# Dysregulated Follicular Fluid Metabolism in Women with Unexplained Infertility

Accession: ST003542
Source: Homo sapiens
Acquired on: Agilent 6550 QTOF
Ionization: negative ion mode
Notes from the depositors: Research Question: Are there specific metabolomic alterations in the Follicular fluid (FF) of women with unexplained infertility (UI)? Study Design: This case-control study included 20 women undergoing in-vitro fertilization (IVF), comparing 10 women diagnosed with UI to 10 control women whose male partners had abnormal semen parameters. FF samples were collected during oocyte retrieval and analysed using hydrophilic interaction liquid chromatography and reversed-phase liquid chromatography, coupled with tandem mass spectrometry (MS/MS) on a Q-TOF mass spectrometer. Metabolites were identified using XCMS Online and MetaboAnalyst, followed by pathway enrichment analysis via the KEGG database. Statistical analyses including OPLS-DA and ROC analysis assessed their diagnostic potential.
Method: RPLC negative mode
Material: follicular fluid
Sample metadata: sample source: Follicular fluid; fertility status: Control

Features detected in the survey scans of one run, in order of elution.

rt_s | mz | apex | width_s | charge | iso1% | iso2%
272 | 385.161 | 2.1e3 | 48 | - | - | -
272 | 353.039 | 1.3e3 | 12 | - | - | -
272 | 239.088 | 1.1e3 | 35 | - | - | -
272 | 316.977 | 4.1e2 | 9 | - | - | -
272 | 191.015 | 3.2e2 | 9 | - | - | -
273 | 334.988 | 5.0e2 | 11 | - | - | -
273 | 165.834 | 4.9e2 | 17 | - | - | -
273 | 193.086 | 4.6e2 | 9 | - | - | -
273 | 194.984 | 2.8e2 | 13 | - | - | -
275 | 479.057 | 1.0e3 | 20 | - | - | -
275 | 189.072 | 1.0e3 | 17 | - | - | -
275 | 132.878 | 1.0e3 | 18 | - | - | -
275 | 318.052 | 7.7e2 | 87 | - | - | -
275 | 280.983 | 6.4e2 | 17 | - | - | -
275 | 377.067 | 5.6e2 | 10 | - | - | -
275 | 535.014 | 5.2e2 | 16 | - | - | -
275 | 270.983 | 4.8e2 | 20 | - | - | -
275 | 264.986 | 4.1e2 | 10 | - | - | -
275 | 410.985 | 4.0e2 | 14 | - | - | -
275 | 221.114 | 3.7e2 | 11 | - | - | -
275 | 207.099 | 3.6e2 | 13 | - | - | -
277 | 471.044 | 2.4e3 | 22 | 1 | 20 | 63
277 | 457.062 | 2.0e3 | 17 | - | - | -
277 | 529.003 | 6.5e2 | 18 | - | - | -
277 | 180.987 | 6.0e2 | 28 | - | - | -
277 | 531.001 | 5.9e2 | 29 | - | - | -
277 | 537.014 | 5.0e2 | 13 | - | - | -
277 | 423.003 | 4.5e2 | 30 | - | - | -
277 | 170.987 | 4.5e2 | 10 | - | - | -
277 | 257.001 | 3.0e2 | 11 | - | - | -
278 | 167.017 | 8.6e2 | 29 | - | - | -
278 | 375.064 | 7.1e2 | 28 | - | - | -
278 | 486.011 | 6.7e2 | 27 | - | - | -
278 | 489.003 | 4.2e2 | 6 | - | - | -
278 | 488.007 | 4.1e2 | 17 | - | - | -
278 | 348.987 | 4.1e2 | 12 | - | - | -
278 | 478.067 | 3.2e2 | 9 | - | - | -
279 | 405.154 | 1.4e3 | 13 | - | - | -
279 | 220.844 | 6.3e2 | 33 | - | - | -
279 | 373.005 | 6.0e2 | 9 | - | - | -
279 | 248.993 | 5.3e2 | 9 | - | - | -
279 | 390.996 | 4.9e2 | 9 | - | - | -
279 | 382.987 | 4.0e2 | 12 | - | - | -
279 | 127.038 | 3.9e2 | 16 | - | - | -
279 | 483.129 | 3.6e2 | 15 | - | - | -
279 | 406.983 | 2.8e2 | 7 | - | - | -
280 | 360.998 | 4.8e2 | 23 | - | - | -
280 | 458.067 | 4.3e2 | 26 | - | - | -
280 | 437.008 | 4.1e2 | 11 | - | - | -
280 | 269.136 | 4.0e2 | 17 | - | - | -
280 | 274.988 | 3.8e2 | 18 | - | - | -
280 | 192.930 | 3.7e2 | 19 | - | - | -
280 | 272.988 | 3.4e2 | 8 | - | - | -
280 | 357.056 | 2.7e2 | 20 | - | - | -
281 | 150.859 | 6.5e2 | 9 | - | - | -
281 | 435.079 | 5.5e2 | 21 | - | - | -
281 | 375.116 | 5.1e2 | 22 | - | - | -
281 | 207.038 | 5.0e2 | 41 | - | - | -
281 | 308.986 | 3.9e2 | 17 | - | - | -
281 | 320.979 | 3.6e2 | 20 | - | - | -
283 | 292.983 | 7.2e2 | 54 | - | - | -
283 | 187.131 | 6.5e2 | 9 | - | - | -
283 | 240.990 | 6.3e2 | 17 | - | - | -
283 | 159.857 | 5.5e2 | 17 | - | - | -
283 | 296.993 | 5.3e2 | 23 | - | - | -
283 | 521.986 | 4.0e2 | 18 | - | - | -
283 | 226.992 | 3.9e2 | 7 | - | - | -
284 | 455.067 | 1.6e3 | 14 | - | - | -
284 | 477.057 | 9.9e2 | 10 | - | - | -
284 | 230.985 | 6.9e2 | 26 | - | - | -
284 | 367.101 | 6.2e2 | 20 | - | - | -
284 | 386.169 | 5.5e2 | 22 | - | - | -
284 | 411.007 | 4.7e2 | 17 | - | - | -
284 | 217.846 | 4.5e2 | 43 | - | - | -
284 | 140.916 | 4.5e2 | 42 | - | - | -
284 | 384.992 | 4.1e2 | 19 | - | - | -
284 | 236.988 | 3.7e2 | 9 | - | - | -
284 | 258.919 | 3.5e2 | 11 | - | - | -
284 | 288.987 | 3.1e2 | 12 | - | - | -
286 | 176.832 | 2.6e3 | 152 | - | - | -
286 | 304.984 | 8.1e2 | 15 | - | - | -
286 | 228.985 | 6.3e2 | 10 | - | - | -
286 | 354.048 | 5.3e2 | 18 | - | - | -
286 | 183.136 | 4.8e2 | 15 | - | - | -
286 | 314.981 | 4.4e2 | 17 | - | - | -
286 | 232.925 | 4.3e2 | 10 | - | - | -
286 | 249.112 | 4.0e2 | 23 | - | - | -
286 | 126.901 | 3.5e2 | 11 | - | - | -
286 | 451.031 | 3.4e2 | 13 | - | - | -
286 | 238.990 | 3.3e2 | 9 | - | - | -
288 | 159.841 | 7.5e2 | 12 | - | - | -
288 | 428.994 | 5.2e2 | 14 | - | - | -
288 | 253.824 | 3.0e2 | 9 | - | - | -
289 | 167.018 | 8.5e2 | 6 | - | - | -
289 | 338.994 | 6.4e2 | 8 | - | - | -
289 | 130.991 | 5.2e2 | 24 | - | - | -
289 | 268.796 | 4.6e2 | 48 | - | - | -
289 | 165.837 | 3.8e2 | 11 | - | - | -
289 | 178.827 | 2.6e2 | 12 | - | - | -
290 | 152.878 | 6.5e2 | 22 | - | - | -
290 | 459.064 | 6.0e2 | 11 | - | - | -
290 | 278.982 | 5.3e2 | 11 | - | - | -
290 | 170.989 | 5.0e2 | 19 | - | - | -
290 | 451.000 | 4.3e2 | 9 | - | - | -
290 | 143.863 | 4.3e2 | 12 | - | - | -
290 | 445.006 | 4.3e2 | 17 | - | - | -
290 | 212.991 | 3.9e2 | 18 | - | - | -
290 | 140.993 | 3.5e2 | 14 | - | - | -
290 | 377.070 | 3.1e2 | 12 | - | - | -
290 | 264.776 | 2.8e2 | 6 | - | - | -
291 | 345.141 | 9.4e2 | 27 | - | - | -
291 | 158.889 | 5.3e2 | 18 | - | - | -
291 | 194.076 | 3.7e2 | 6 | - | - | -
292 | 266.981 | 9.3e2 | 10 | - | - | -
292 | 318.981 | 7.4e2 | 6 | - | - | -
292 | 298.990 | 6.9e2 | 10 | - | - | -
292 | 381.121 | 6.0e2 | 18 | - | - | -
292 | 300.991 | 5.9e2 | 7 | - | - | -
292 | 218.983 | 5.8e2 | 17 | - | - | -
292 | 258.816 | 4.6e2 | 33 | - | - | -
292 | 258.975 | 4.6e2 | 9 | - | - | -
293 | 186.999 | 1.0e3 | 17 | - | - | -
293 | 159.845 | 8.8e2 | 10 | - | - | -
293 | 306.994 | 7.3e2 | 13 | - | - | -
293 | 364.982 | 4.9e2 | 7 | - | - | -
293 | 337.136 | 4.8e2 | 11 | - | - | -
293 | 314.876 | 3.3e2 | 12 | - | - | -
294 | 203.795 | 1.2e3 | 320 | - | - | -
294 | 205.835 | 1.0e3 | 48 | - | - | -
294 | 168.832 | 7.7e2 | 30 | - | - | -
294 | 172.925 | 6.1e2 | 34 | - | - | -
294 | 346.888 | 5.8e2 | 26 | - | - | -
294 | 399.192 | 5.1e2 | 12 | - | - | -
294 | 262.992 | 5.1e2 | 26 | - | - | -
294 | 208.900 | 4.2e2 | 18 | - | - | -
294 | 492.991 | 3.4e2 | 15 | - | - | -
294 | 388.990 | 3.1e2 | 11 | - | - | -
295 | 330.917 | 9.1e2 | 35 | - | - | -
295 | 216.987 | 6.4e2 | 65 | - | - | -
295 | 400.998 | 5.3e2 | 22 | - | - | -
295 | 165.834 | 5.1e2 | 20 | - | - | -
295 | 194.081 | 4.6e2 | 17 | - | - | -
295 | 401.200 | 4.6e2 | 8 | - | - | -
295 | 406.996 | 3.4e2 | 11 | - | - | -
295 | 263.847 | 3.1e2 | 22 | - | - | -
296 | 312.990 | 8.0e2 | 10 | - | - | -
296 | 442.145 | 6.0e2 | 11 | - | - | -
296 | 143.861 | 4.7e2 | 8 | - | - | -
296 | 474.998 | 4.4e2 | 11 | - | - | -
296 | 146.984 | 4.4e2 | 29 | - | - | -
296 | 256.765 | 3.6e2 | 10 | - | - | -
296 | 499.004 | 3.3e2 | 10 | - | - | -
298 | 441.136 | 2.3e3 | 12 | - | - | -
298 | 163.836 | 1.5e3 | 79 | - | - | -
298 | 132.867 | 1.2e3 | 37 | - | - | -
298 | 442.153 | 5.6e2 | 20 | - | - | -
298 | 215.028 | 5.5e2 | 42 | - | - | -
298 | 204.824 | 3.9e2 | 15 | - | - | -
298 | 172.956 | 3.8e2 | 22 | - | - | -
301 | 136.888 | 1.4e3 | 49 | - | - | -
301 | 259.811 | 1.4e3 | 105 | - | - | -
301 | 132.878 | 1.3e3 | 12 | - | - | -
301 | 202.993 | 6.3e2 | 18 | - | - | -
301 | 274.990 | 5.0e2 | 16 | - | - | -
301 | 450.990 | 4.5e2 | 7 | - | - | -
301 | 402.977 | 4.1e2 | 5 | - | - | -
301 | 110.904 | 4.1e2 | 17 | - | - | -
301 | 403.006 | 3.0e2 | 5 | - | - | -
302 | 322.989 | 7.0e2 | 9 | - | - | -
302 | 220.143 | 5.3e2 | 27 | - | - | -
302 | 193.084 | 4.9e2 | 32 | - | - | -
302 | 288.995 | 4.6e2 | 20 | - | - | -
302 | 400.989 | 3.8e2 | 7 | - | - | -
302 | 208.984 | 3.7e2 | 19 | - | - | -
302 | 221.116 | 3.1e2 | 22 | - | - | -
303 | 170.830 | 1.1e3 | 5 | - | - | -
303 | 443.137 | 8.7e2 | 19 | - | - | -
303 | 198.950 | 7.7e2 | 24 | - | - | -
303 | 455.012 | 6.1e2 | 8 | - | - | -
303 | 342.988 | 5.6e2 | 12 | - | - | -
303 | 425.058 | 4.9e2 | 19 | - | - | -
303 | 236.099 | 4.8e2 | 19 | - | - | -
303 | 309.163 | 4.5e2 | 16 | - | - | -
303 | 370.989 | 4.0e2 | 6 | - | - | -
304 | 150.860 | 9.6e2 | 38 | - | - | -
304 | 159.843 | 9.0e2 | 5 | - | - | -
304 | 237.122 | 6.5e2 | 12 | - | - | -
304 | 262.781 | 5.5e2 | 22 | - | - | -
304 | 435.003 | 5.4e2 | 20 | - | - | -
304 | 369.111 | 5.3e2 | 11 | - | - | -
304 | 352.986 | 5.1e2 | 13 | - | - | -
304 | 473.042 | 4.4e2 | 11 | - | - | -
304 | 335.011 | 3.8e2 | 9 | - | - | -
305 | 132.885 | 1.3e3 | 71 | - | - | -
305 | 184.873 | 1.1e3 | 49 | - | - | -
305 | 293.172 | 9.3e2 | 21 | - | - | -
305 | 296.995 | 6.6e2 | 9 | - | - | -
305 | 294.981 | 5.7e2 | 18 | - | - | -
305 | 302.981 | 5.6e2 | 9 | - | - | -
305 | 395.155 | 5.5e2 | 21 | - | - | -
